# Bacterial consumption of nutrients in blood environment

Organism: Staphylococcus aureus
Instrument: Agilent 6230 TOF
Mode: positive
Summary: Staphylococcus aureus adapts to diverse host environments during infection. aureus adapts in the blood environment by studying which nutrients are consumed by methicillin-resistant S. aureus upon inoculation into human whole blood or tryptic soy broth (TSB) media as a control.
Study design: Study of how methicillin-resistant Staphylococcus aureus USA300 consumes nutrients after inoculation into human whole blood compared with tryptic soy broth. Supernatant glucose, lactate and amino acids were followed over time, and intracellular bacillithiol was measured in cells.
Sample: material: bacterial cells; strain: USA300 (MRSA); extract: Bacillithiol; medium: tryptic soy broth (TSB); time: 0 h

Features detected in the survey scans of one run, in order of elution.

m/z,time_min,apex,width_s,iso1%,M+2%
399.196,6.59,9.1e3,15,-,-
321.143,6.59,8.2e3,7,-,-
329.289,6.59,7.5e3,41,-,-
202.217,6.59,7.3e3,26,-,-
723.506,6.59,7.1e3,27,-,-
460.261,6.60,3.5e4,12,-,-
328.227,6.60,2.9e4,11,-,-
851.612,6.60,2.7e4,10,57,-
837.595,6.60,2.5e4,10,-,-
887.607,6.60,2.0e4,10,53,-
449.272,6.60,1.8e4,10,-,-
332.219,6.60,1.8e4,15,-,-
893.655,6.60,1.8e4,10,50,-
248.068,6.60,1.7e4,11,-,-
419.304,6.60,1.2e4,7,-,-
447.343,6.60,1.1e4,14,-,-
222.127,6.60,8.8e3,16,-,-
909.596,6.60,8.6e3,6,-,-
826.580,6.60,8.4e3,6,-,-
816.611,6.60,7.9e3,7,-,-
202.126,6.60,7.6e3,11,-,-
239.135,6.60,7.5e3,10,-,-
381.202,6.60,7.1e3,27,-,-
911.465,6.62,3.2e4,6,56,-
461.264,6.62,1.7e4,11,-,-
212.174,6.62,1.7e4,8,-,-
823.578,6.62,1.7e4,10,51,-
305.165,6.62,1.6e4,108,-,-
298.204,6.62,1.4e4,15,-,-
873.594,6.62,1.3e4,9,53,-
233.149,6.62,1.3e4,6,-,-
859.577,6.62,1.2e4,7,-,-
167.085,6.62,9.8e3,5,-,-
293.179,6.62,9.2e3,13,-,-
202.178,6.62,8.8e3,8,-,-
440.330,6.62,8.4e3,5,-,-
329.218,6.62,8.3e3,6,-,-
501.374,6.62,8.2e3,29,-,-
388.264,6.62,8.1e3,28,-,-
769.300,6.62,7.4e3,17,-,-
76.039,6.64,2.9e4,8,-,-
407.231,6.64,1.9e4,8,-,-
219.137,6.64,1.9e4,10,-,-
928.635,6.64,1.8e4,6,64,-
580.326,6.64,1.4e4,314,-,-
114.077,6.64,1.3e4,8,-,-
722.504,6.64,1.3e4,31,-,-
277.108,6.64,1.2e4,9,-,-
914.620,6.64,1.2e4,5,90,-
177.089,6.64,1.1e4,7,-,-
154.121,6.64,9.9e3,11,-,-
900.603,6.64,9.6e3,5,-,-
439.292,6.64,9.3e3,7,-,-
518.345,6.64,8.9e3,19,-,-
933.445,6.65,3.4e4,7,58,-
111.066,6.65,2.0e4,5,-,-
112.050,6.65,1.9e4,11,-,-
838.604,6.65,1.8e4,10,45,-
302.203,6.65,1.3e4,11,-,-
429.218,6.65,1.2e4,7,-,-
552.286,6.65,1.0e4,7,-,-
604.302,6.65,9.0e3,7,-,-
822.557,6.65,7.6e3,6,-,-
175.060,6.67,3.5e4,7,-,-
193.098,6.67,3.3e4,6,-,-
717.470,6.67,2.0e4,13,-,-
266.081,6.67,1.6e4,8,-,-
355.148,6.67,8.7e3,6,-,-
150.009,6.67,8.3e3,5,-,-
497.226,6.67,8.0e3,6,-,-
440.242,6.69,1.6e4,10,-,-
242.224,6.69,1.4e4,8,-,-
283.212,6.69,1.1e4,5,-,-
524.401,6.69,1.1e4,8,-,-
158.045,6.69,1.0e4,7,-,-
346.235,6.69,1.0e4,14,-,-
756.420,6.69,9.0e3,312,-,-
1008.496,6.69,7.1e3,50,-,-
300.208,6.70,2.7e4,9,-,-
271.158,6.70,2.0e4,6,-,-
737.554,6.70,1.5e4,10,-,-
435.213,6.70,1.2e4,8,-,-
323.198,6.70,7.8e3,4,-,-
792.557,6.70,7.4e3,5,-,-
530.310,6.70,7.3e3,5,-,-
241.145,6.72,3.5e4,7,-,-
143.116,6.72,1.8e4,34,-,-
269.999,6.72,1.7e4,6,-,-
337.180,6.72,1.6e4,7,-,-
192.173,6.72,1.6e4,6,-,-
166.121,6.72,1.5e4,9,-,-
144.118,6.72,1.4e4,9,-,-
126.067,6.72,1.3e4,8,-,-
337.986,6.72,1.2e4,6,-,-
127.100,6.72,1.2e4,9,-,-
809.610,6.72,1.2e4,6,-,-
193.160,6.72,1.1e4,6,-,-
450.417,6.72,9.4e3,9,-,-
533.394,6.72,9.4e3,17,-,-
718.474,6.72,8.2e3,12,-,-
